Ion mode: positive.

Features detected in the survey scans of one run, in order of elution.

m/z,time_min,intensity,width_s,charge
516.195,2.78,3.6e1,7,-
158.084,2.78,1.9e1,5,-
406.123,2.78,1.6e1,2,-
128.956,2.80,4.4e1,14,-
158.003,2.81,3.6e1,23,-
130.011,2.81,1.7e1,7,-
112.966,2.81,1.4e1,5,-
346.182,2.83,2.6e1,3,-
128.953,2.84,3.9e1,28,-
132.102,2.87,3.3e1,4,-
363.146,2.90,4.2e1,4,-
360.192,2.90,4.0e1,3,-
342.195,2.93,5.3e1,3,-
229.150,2.93,4.2e1,5,-
135.104,2.93,3.1e1,3,-
186.954,2.93,2.8e1,5,-
261.136,2.93,2.5e1,3,-
335.097,2.94,5.1e1,4,-
359.203,2.97,3.0e1,3,-
158.001,3.00,2.8e1,9,-
113.968,3.02,5.9e1,88,-
450.123,3.05,3.0e1,4,-
116.077,3.09,1.6e1,7,-
130.969,3.09,4.9e1,43,-
186.953,3.11,2.4e1,3,-
130.007,3.14,1.7e1,7,-
158.961,3.15,7.8e1,32,-
141.956,3.15,4.9e1,4,-
111.023,3.15,2.6e1,9,-
130.967,3.16,4.9e1,12,-
158.001,3.17,3.4e1,3,-
223.102,3.19,3.8e1,3,-
146.060,3.20,5.4e1,3,-
141.961,3.20,3.9e1,6,-
249.071,3.22,6.2e1,3,-
295.160,3.23,3.7e1,3,-
308.151,3.23,2.7e1,3,-
599.116,3.23,2.5e1,4,-
389.205,3.23,2.0e1,2,-
166.085,3.25,2.0e1,3,-
743.121,3.25,1.9e1,3,-
158.963,3.28,8.0e1,6,-
295.101,3.31,3.7e1,3,-
489.048,3.31,1.7e1,3,-
419.100,3.32,3.9e1,3,-
170.059,3.32,1.5e1,3,-
128.955,3.33,3.9e1,14,-
261.136,3.34,6.2e1,4,-
111.025,3.34,3.3e1,6,-
757.155,3.35,6.2e1,3,-
141.962,3.36,4.1e1,14,-
259.104,3.36,1.7e1,3,-
581.108,3.37,5.0e1,5,-
405.188,3.37,1.6e1,4,-
190.050,3.38,4.1e1,4,-
599.119,3.40,6.2e1,5,-
570.899,3.40,1.6e1,4,-
551.880,3.41,5.4e1,2,-
147.046,3.42,3.6e1,4,-
130.970,3.44,4.8e1,15,-
111.985,3.44,1.4e1,8,-
581.099,3.47,1.4e1,3,-
130.009,3.48,1.8e1,10,-
130.971,3.49,5.1e1,3,-
583.118,3.49,3.5e1,3,-
102.016,3.49,1.6e1,8,-
141.956,3.50,3.1e1,3,-
437.147,3.51,1.7e1,6,-
259.098,3.52,3.5e1,5,-
433.199,3.52,3.1e1,3,-
370.187,3.54,3.3e1,3,-
530.227,3.54,1.7e1,4,-
117.094,3.55,8.0e1,3,-
363.085,3.55,7.2e1,3,-
457.087,3.55,5.6e1,4,-
440.168,3.55,2.0e1,3,-
470.198,3.55,1.4e1,2,-
349.093,3.56,2.4e1,2,-
115.972,3.56,1.4e1,5,-
110.022,3.57,1.3e1,8,-
158.005,3.59,3.6e1,25,-
293.106,3.59,3.4e1,3,-
111.023,3.59,1.9e1,2,-
460.245,3.59,1.6e1,3,-
597.106,3.59,5.0e1,4,-
608.058,3.60,7.7e1,3,2
603.084,3.60,6.3e1,3,-
1215.112,3.60,6.0e1,3,-
1741.283,3.60,6.0e1,2,-
583.665,3.60,4.8e1,3,-
680.016,3.60,3.1e1,3,-
681.018,3.61,3.7e1,3,-
634.010,3.61,3.5e1,3,-
461.079,3.61,2.1e1,2,-
130.158,3.63,3.7e1,3,-
130.013,3.63,1.7e1,4,-
295.152,3.65,6.0e1,3,-
565.126,3.67,2.0e1,3,-
452.144,3.68,4.9e1,3,-
147.044,3.70,5.4e1,3,-
